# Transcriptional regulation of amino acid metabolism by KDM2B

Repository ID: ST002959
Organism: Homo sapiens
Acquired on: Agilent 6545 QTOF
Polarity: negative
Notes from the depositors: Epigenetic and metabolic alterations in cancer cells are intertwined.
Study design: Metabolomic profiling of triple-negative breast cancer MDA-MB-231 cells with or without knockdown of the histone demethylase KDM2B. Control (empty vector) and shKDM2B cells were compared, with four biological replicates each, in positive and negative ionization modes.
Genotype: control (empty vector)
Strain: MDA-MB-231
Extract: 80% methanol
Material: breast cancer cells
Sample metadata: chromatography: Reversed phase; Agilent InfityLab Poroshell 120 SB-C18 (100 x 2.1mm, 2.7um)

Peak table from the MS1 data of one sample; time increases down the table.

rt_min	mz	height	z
14.59	255.1964	4.8e4	-
14.60	179.0137	1.9e5	-
14.60	529.0111	8.4e4	-
14.60	683.0332	8.1e4	1
14.60	415.0202	5.8e4	-
14.60	623.0362	5.2e4	-
14.61	279.0533	1.1e5	-
14.61	543.0264	7.7e4	1
14.61	394.2959	4.9e4	-
14.61	365.0051	3.7e4	-
14.62	605.0042	1.0e5	-
14.62	543.0081	8.1e4	-
14.62	477.0172	6.6e4	-
14.62	315.1817	5.9e4	-
14.63	173.0270	1.7e5	-
14.63	464.3026	6.7e4	1
14.63	621.0374	4.8e4	-
14.63	370.9947	4.1e4	-
14.64	341.1791	1.8e5	1
14.64	300.9913	4.0e4	-
14.64	685.0121	3.7e4	-
14.64	282.9815	6.8e4	-
14.64	458.9899	5.7e4	-
14.64	541.0124	5.4e4	-
14.64	267.0103	4.1e4	-
14.66	647.0140	7.7e4	-
14.66	201.0220	4.2e4	-
14.67	679.0211	6.3e4	-
14.67	571.0404	5.9e4	-
14.67	627.0492	5.6e4	-
14.67	425.0234	3.9e4	-
14.67	659.0553	3.6e4	-
14.68	711.0276	6.0e4	-
14.68	415.0020	5.6e4	-
14.68	428.9983	5.5e4	-
14.68	384.9920	4.9e4	-
14.68	376.9851	3.9e4	-
14.68	439.1190	3.6e4	-
14.69	449.0046	8.4e4	-
14.69	509.0242	7.6e4	-
14.69	647.0557	6.9e4	-
14.69	511.0021	6.8e4	-
14.69	603.0078	6.1e4	-
14.70	423.2397	7.0e4	-
14.70	539.0153	6.3e4	-
14.70	397.1086	6.0e4	-
14.70	374.9893	3.9e4	-
14.71	313.2383	1.1e5	1
14.71	163.0387	7.7e4	-
14.71	509.0052	6.2e4	-
14.71	365.0244	4.2e4	-
14.72	287.2233	1.1e5	1
14.72	416.9982	7.5e4	-
14.72	162.9815	6.0e4	-
14.72	371.0147	3.9e4	-
14.72	543.0262	7.1e4	-
14.72	353.1360	6.3e4	-
14.72	677.0447	4.0e4	1
14.72	707.0536	4.0e4	-
14.73	502.9953	7.4e4	-
14.73	693.0391	6.8e4	-
14.74	540.9914	6.7e4	-
14.74	679.0602	6.2e4	-
14.74	351.0089	5.9e4	-
14.74	363.0076	4.0e4	-
14.75	497.0245	7.5e4	-
14.76	287.1218	2.5e5	-
14.76	333.0804	6.4e4	-
14.77	351.0483	5.1e4	-
14.77	393.0170	4.1e4	-
14.78	266.1038	3.5e5	1
14.80	283.1916	1.1e5	-
14.80	329.1969	4.9e4	-
14.81	257.0055	3.7e4	-
14.82	357.2280	2.3e5	1
14.82	637.0120	9.2e4	1
14.82	617.0253	5.7e4	-
14.82	725.0441	4.4e4	-
14.82	623.0357	4.1e4	-
14.82	681.0165	3.6e4	-
14.83	533.0044	7.1e4	-
14.83	597.0563	6.9e4	-
14.83	541.0121	5.8e4	-
14.83	459.0082	5.8e4	-
14.83	545.0420	5.7e4	-
14.83	431.0142	5.6e4	-
14.83	645.0388	5.5e4	-
14.83	285.2071	9.8e4	-
14.83	669.0160	8.0e4	-
14.83	697.0499	7.3e4	-
14.84	479.0146	6.0e4	-
14.84	201.1491	4.7e4	-
14.84	743.0343	4.2e4	-
14.84	761.0251	3.6e4	-
14.85	481.0108	7.2e4	-
14.85	343.2130	6.1e4	-
14.85	631.0214	5.6e4	-
14.85	663.0291	5.2e4	-
14.85	411.0078	5.0e4	-
14.86	565.0120	9.4e4	-
14.86	557.0056	5.9e4	-
14.86	540.9915	5.5e4	-
14.86	521.0242	5.4e4	-
14.86	621.0375	4.4e4	-
14.86	649.0107	4.0e4	-
14.87	418.9960	5.3e4	-
14.87	278.0512	4.7e4	-
14.87	415.0204	4.4e4	-
14.87	394.9953	3.9e4	-
14.88	365.0239	3.8e4	-
14.89	507.0071	6.9e4	-
14.89	249.1529	6.4e4	-
14.89	377.0045	3.7e4	-
14.90	641.0251	5.1e4	-
14.90	689.0244	4.1e4	-
14.90	371.0151	4.0e4	-
14.90	649.0331	3.8e4	-
14.91	311.2234	7.0e4	1
14.91	501.0371	6.8e4	-
14.91	315.2538	4.6e4	-
14.91	463.0207	4.3e4	-
14.91	673.0316	4.2e4	-
14.92	565.0488	7.6e4	-
14.92	545.0059	6.0e4	-
14.92	300.9917	4.2e4	-
14.94	285.1260	2.5e5	1
14.94	343.1587	5.6e4	-
14.94	385.0109	4.1e4	-
14.95	393.0979	9.0e4	1
14.95	497.0050	6.1e4	-
14.95	622.9943	4.5e4	-
14.95	286.9967	4.1e4	-
14.95	627.0082	3.9e4	-
14.95	661.0724	3.9e4	-
14.96	647.0126	5.4e4	-
14.96	499.0014	5.4e4	-
14.96	476.9985	5.2e4	-
14.96	654.9999	5.2e4	-
14.96	625.0093	5.0e4	-
14.96	729.0550	4.0e4	-
14.96	377.2575	3.7e4	-
14.97	333.0785	1.1e5	-
14.97	465.0180	6.6e4	-
14.97	535.0206	6.1e4	-
14.97	521.0044	5.9e4	-
14.97	541.0122	5.9e4	-
14.97	543.0079	5.7e4	-
14.97	160.9754	5.1e4	-
14.97	557.0246	5.0e4	-
14.97	364.0681	4.5e4	-
14.97	458.9888	3.7e4	-
14.98	341.1791	1.2e5	1
14.98	561.0361	7.0e4	-
14.98	495.0076	6.0e4	-
14.98	677.0452	4.7e4	-
14.98	729.0167	4.3e4	-
14.99	353.1800	4.9e4	-
15.00	547.0207	7.1e4	-
15.00	531.0077	6.5e4	-
15.00	500.9988	5.6e4	-
15.00	595.0424	5.3e4	-
15.01	413.0044	4.1e4	-
15.01	146.0109	4.0e4	-
15.01	395.0134	4.0e4	-
15.02	184.9832	5.1e4	-
15.02	434.9889	4.5e4	-
15.02	286.9969	4.4e4	-
15.02	681.0169	4.1e4	-
15.03	301.0122	4.1e4	-
15.04	540.9915	6.3e4	-
15.04	315.1819	5.1e4	-
15.04	477.0172	4.6e4	-
15.04	625.0518	4.6e4	-
15.05	311.1323	1.3e5	1
15.05	287.2233	7.7e4	-
15.05	162.9815	6.4e4	-
15.05	535.0022	5.8e4	-
15.05	479.0146	4.1e4	-
15.05	363.0725	4.0e4	-
15.06	349.0558	7.7e4	-
15.06	543.0259	5.2e4	-
15.06	541.0119	4.8e4	-
15.06	160.9754	4.4e4	-
15.06	241.1811	3.9e4	-
15.07	471.0081	5.7e4	-
15.07	351.1851	5.4e4	-
15.07	463.0206	5.1e4	-
15.08	563.0141	5.5e4	-
15.08	545.0239	5.1e4	-
15.09	543.0079	5.7e4	-
15.09	501.0360	5.0e4	-
15.10	419.0323	5.0e4	-
15.11	345.1686	6.8e4	-
15.11	701.0226	6.2e4	-
15.11	423.1119	5.3e4	-
15.11	603.0086	5.0e4	-
15.11	502.9956	4.5e4	-
15.12	483.1087	8.4e4	1
15.12	571.0212	5.3e4	-
15.12	351.0479	5.0e4	-
